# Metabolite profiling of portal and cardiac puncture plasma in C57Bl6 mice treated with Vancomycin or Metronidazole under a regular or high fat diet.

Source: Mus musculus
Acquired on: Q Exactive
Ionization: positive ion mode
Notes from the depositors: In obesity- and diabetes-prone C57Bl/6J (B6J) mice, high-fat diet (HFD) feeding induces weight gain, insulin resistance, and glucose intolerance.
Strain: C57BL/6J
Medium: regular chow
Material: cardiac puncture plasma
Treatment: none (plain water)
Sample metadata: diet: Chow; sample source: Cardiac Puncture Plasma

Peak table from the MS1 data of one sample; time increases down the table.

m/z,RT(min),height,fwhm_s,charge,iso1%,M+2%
602.926,5.16,2.2e5,3,-,-,-
300.199,5.17,2.8e6,7,-,-,-
342.137,5.17,1.6e6,1,-,-,-
162.075,5.17,8.0e5,1,-,-,-
298.112,5.17,7.3e5,6,1,17,-
256.174,5.17,6.1e5,26,1,17,-
226.127,5.17,3.1e5,6,-,-,-
283.173,5.17,1.3e6,7,1,15,-
264.132,5.17,3.0e5,10,1,21,-
166.071,5.17,2.6e5,5,-,-,-
263.072,5.17,2.6e5,11,-,-,-
260.072,5.17,2.3e5,7,-,-,-
682.477,5.18,2.2e5,5,2,59,-
301.203,5.18,5.0e5,6,-,-,-
328.230,5.18,3.5e5,8,-,-,-
544.384,5.20,2.4e5,6,-,-,-
85.039,5.20,2.4e5,25,-,-,-
240.179,5.21,3.2e5,58,-,-,-
305.155,5.21,2.2e5,7,-,-,-
80.020,5.21,1.4e6,3,-,-,-
653.457,5.21,2.4e5,7,2,69,-
140.995,5.21,2.2e5,34,-,-,-
74.096,5.22,2.0e6,7,-,-,-
280.148,5.22,9.3e5,8,1,13,-
103.050,5.22,3.3e5,8,-,-,-
258.076,5.22,2.6e5,7,-,-,-
235.091,5.22,2.4e5,8,-,-,-
184.984,5.22,1.0e6,60,-,-,-
257.072,5.24,2.8e6,8,-,-,-
505.386,5.24,2.0e5,4,2,58,-
114.091,5.25,4.8e5,6,1,11,-
624.437,5.25,2.8e5,8,2,64,-
178.088,5.26,1.0e6,4,1,11,-
273.046,5.26,2.6e5,6,-,-,-
80.020,5.27,1.1e6,4,-,-,-
238.092,5.27,3.5e5,5,1,15,-
81.025,5.29,3.3e5,3,-,-,-
257.111,5.30,3.2e5,5,-,-,-
173.077,5.30,2.8e5,19,-,-,-
141.958,5.32,2.8e6,60,-,-,-
550.625,5.32,1.2e6,4,1,40,-
74.096,5.33,2.1e6,5,-,-,-
186.980,5.34,4.3e5,59,-,-,-
522.594,5.34,2.7e5,4,1,37,-
675.470,5.34,2.4e5,6,-,-,-
277.087,5.34,4.8e5,7,-,-,-
233.061,5.34,3.6e5,8,-,-,-
196.153,5.34,2.8e5,21,-,-,-
595.417,5.34,2.2e5,7,-,-,-
540.423,5.37,2.4e5,5,-,-,-
113.963,5.37,2.1e5,53,-,-,-
181.987,5.38,2.8e5,52,-,-,-
190.049,5.38,1.0e6,3,1,10,-
527.400,5.41,3.1e5,4,2,51,-
123.047,5.41,2.7e5,4,-,-,-
182.128,5.41,2.6e5,4,-,-,-
74.096,5.41,2.2e6,2,-,-,-
144.981,5.41,1.6e6,29,1,6,-
180.989,5.41,4.4e5,53,-,-,-
646.450,5.41,2.6e5,7,2,64,-
138.994,5.42,3.1e5,54,-,-,-
79.019,5.42,7.0e5,8,-,-,-
74.096,5.42,2.2e6,1,-,-,-
158.026,5.43,1.1e6,54,-,-,-
183.112,5.44,5.6e5,4,1,12,-
74.096,5.45,2.3e6,16,-,-,-
122.096,5.45,3.8e5,67,-,-,-
201.983,5.45,2.4e6,5,1,4,1
110.019,5.45,2.2e6,5,-,-,-
186.061,5.45,6.0e5,8,1,6,-
219.009,5.45,2.5e5,5,-,-,-
131.533,5.45,2.2e5,20,-,-,-
226.109,5.46,3.1e5,5,1,7,-
708.141,5.47,2.2e6,4,1,37,15
181.052,5.47,8.3e5,6,1,8,6
203.978,5.47,2.2e5,5,-,-,-
114.091,5.47,2.2e5,44,-,-,-
248.062,5.47,2.6e5,3,-,-,-
465.166,5.47,2.2e5,4,-,-,-
141.003,5.48,2.0e6,7,-,-,-
222.096,5.48,1.2e6,13,1,12,-
312.128,5.48,2.1e5,3,-,-,-
244.077,5.48,2.3e6,14,1,9,-
155.053,5.48,6.1e5,4,-,-,-
226.081,5.49,1.6e6,4,-,-,-
204.085,5.49,1.4e6,13,-,-,-
138.054,5.49,2.2e5,13,-,-,-
774.536,5.50,1.7e6,3,1,49,-
186.075,5.50,3.7e5,14,1,6,-
205.067,5.50,1.2e6,8,1,7,-
110.019,5.50,1.1e6,2,-,-,-
112.050,5.50,3.0e5,4,-,-,-
140.106,5.50,2.4e5,11,-,-,-
762.536,5.51,3.5e5,3,1,53,-
772.520,5.51,2.6e5,3,1,49,-
151.096,5.52,8.9e5,72,-,-,-
752.551,5.52,2.0e6,3,1,47,-
125.070,5.52,1.1e6,4,-,-,-
345.229,5.52,3.2e5,6,1,22,-
83.168,5.53,2.1e5,3,-,-,-
